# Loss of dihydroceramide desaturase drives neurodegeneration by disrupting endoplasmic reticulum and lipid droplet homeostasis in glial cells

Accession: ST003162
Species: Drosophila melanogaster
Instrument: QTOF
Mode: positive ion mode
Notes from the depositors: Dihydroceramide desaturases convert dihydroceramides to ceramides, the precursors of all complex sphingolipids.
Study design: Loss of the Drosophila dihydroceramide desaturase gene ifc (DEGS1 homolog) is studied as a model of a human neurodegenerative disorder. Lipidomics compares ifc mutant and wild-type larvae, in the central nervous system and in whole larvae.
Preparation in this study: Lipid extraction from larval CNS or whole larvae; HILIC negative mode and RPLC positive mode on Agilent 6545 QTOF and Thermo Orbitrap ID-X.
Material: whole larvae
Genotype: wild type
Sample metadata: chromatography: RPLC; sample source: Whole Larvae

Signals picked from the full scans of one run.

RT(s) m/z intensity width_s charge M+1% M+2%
597 399.208 1.8e3 94 - - -
598 738.425 1.5e3 6 1 43 -
600 422.384 1.4e3 7 - - -
601 744.582 1.6e3 7 1 45 -
603 873.488 1.7e3 6 1 61 -
604 225.209 4.1e3 106 - - -
605 458.421 2.0e3 7 1 46 -
608 700.557 1.3e3 7 1 52 -
612 450.379 3.1e3 8 - - -
613 471.308 1.7e3 6 1 35 -
614 415.341 1.7e3 6 1 41 -
617 656.531 1.4e3 6 - - -
618 769.547 1.8e3 6 2 88 -
622 1603.561 5.3e3 8 1 90 -
622 1602.811 3.6e3 8 2 136 -
622 1280.048 2.8e3 7 - - -
622 458.420 2.4e3 7 1 33 -
622 1598.303 9.0e3 9 2 272 -
623 747.534 2.4e3 6 2 68 -
623 1279.447 7.1e3 7 1 15 -
623 1279.247 5.4e3 8 1 31 -
623 1604.055 4.5e3 8 2 106 -
623 1279.046 4.4e3 8 - - -
623 1279.847 4.1e3 7 - - -
623 1598.052 3.1e3 7 - - -
623 1283.843 2.7e3 6 - - -
623 1284.044 2.3e3 8 - - -
623 1278.845 2.2e3 7 - - -
623 284.295 1.5e3 13 - - -
624 1279.647 5.1e3 8 - - -
624 1284.242 2.2e3 7 - - -
624 1602.559 1.9e3 8 2 246 -
624 1609.797 1.6e3 7 1 54 -
624 1283.643 2.9e3 7 - - -
624 1283.442 2.3e3 7 - - -
625 1610.297 1.4e3 8 - - -
625 612.504 1.7e3 6 - - -
626 236.903 1.7e3 38 - - -
627 456.829 1.4e3 35 - - -
627 725.522 2.8e3 7 1 46 -
627 123.088 1.8e3 6 - - -
629 726.023 2.3e3 6 - - -
631 470.420 5.2e3 8 1 32 -
632 703.509 3.7e3 6 2 66 -
632 266.244 1.8e3 10 - - -
634 899.505 2.6e3 7 1 54 -
634 453.229 1.5e3 11 - - -
636 682.499 1.5e3 8 - - -
637 681.495 4.0e3 7 2 75 -
637 81.913 1.6e3 10 - - -
638 317.241 2.7e3 140 - - -
638 341.305 2.0e3 8 - - -
639 747.592 3.9e3 5 1 51 -
639 763.566 2.1e3 5 1 62 -
639 739.604 1.5e3 5 1 56 -
640 381.297 2.6e3 6 1 26 -
640 359.316 1.7e3 7 - - -
640 397.272 1.4e3 7 - - -
642 659.482 4.4e3 7 1 42 -
643 1084.944 2.5e3 6 3 180 -
644 659.984 3.3e3 7 2 55 -
644 310.311 2.6e3 7 1 29 -
648 637.469 5.5e3 6 2 52 -
648 468.441 3.0e3 7 1 40 -
648 142.118 1.5e3 48 - - -
648 123.091 1.7e3 27 - - -
653 615.456 4.9e3 6 2 73 -
656 123.087 2.0e3 17 - - -
657 320.256 2.6e3 13 - - -
657 413.266 2.0e3 6 - - -
657 490.338 1.6e3 38 - - -
658 812.715 3.5e3 10 1 49 -
658 827.734 1.9e3 9 - - -
659 57.070 2.2e3 20 - - -
659 404.236 1.4e3 11 - - -
659 296.258 4.2e3 12 - - -
659 593.443 3.9e3 6 2 62 -
659 511.255 3.3e3 9 - - -
659 392.288 1.7e3 10 - - -
659 97.064 1.5e3 4 - - -
660 397.272 7.6e3 11 1 27 -
660 427.290 5.1e3 8 1 37 23
660 449.280 2.1e3 9 - - -
660 98.984 1.6e3 6 - - -
660 444.274 1.5e3 9 - - -
660 170.118 1.4e3 12 - - -
661 267.268 6.3e3 7 1 24 -
661 403.233 4.9e3 11 - - -
661 762.569 4.7e3 6 - - -
661 280.264 3.4e3 10 - - -
661 931.535 1.8e3 6 1 46 -
661 109.101 1.4e3 12 - - -
661 783.663 9.3e3 9 1 52 -
661 647.569 1.9e3 19 - - -
661 953.516 1.7e3 7 1 48 -
661 285.280 1.7e3 5 - - -
662 341.305 8.8e3 7 1 27 -
662 391.285 5.2e3 10 - - -
662 443.268 5.1e3 8 - - -
662 557.249 3.7e3 9 1 35 24
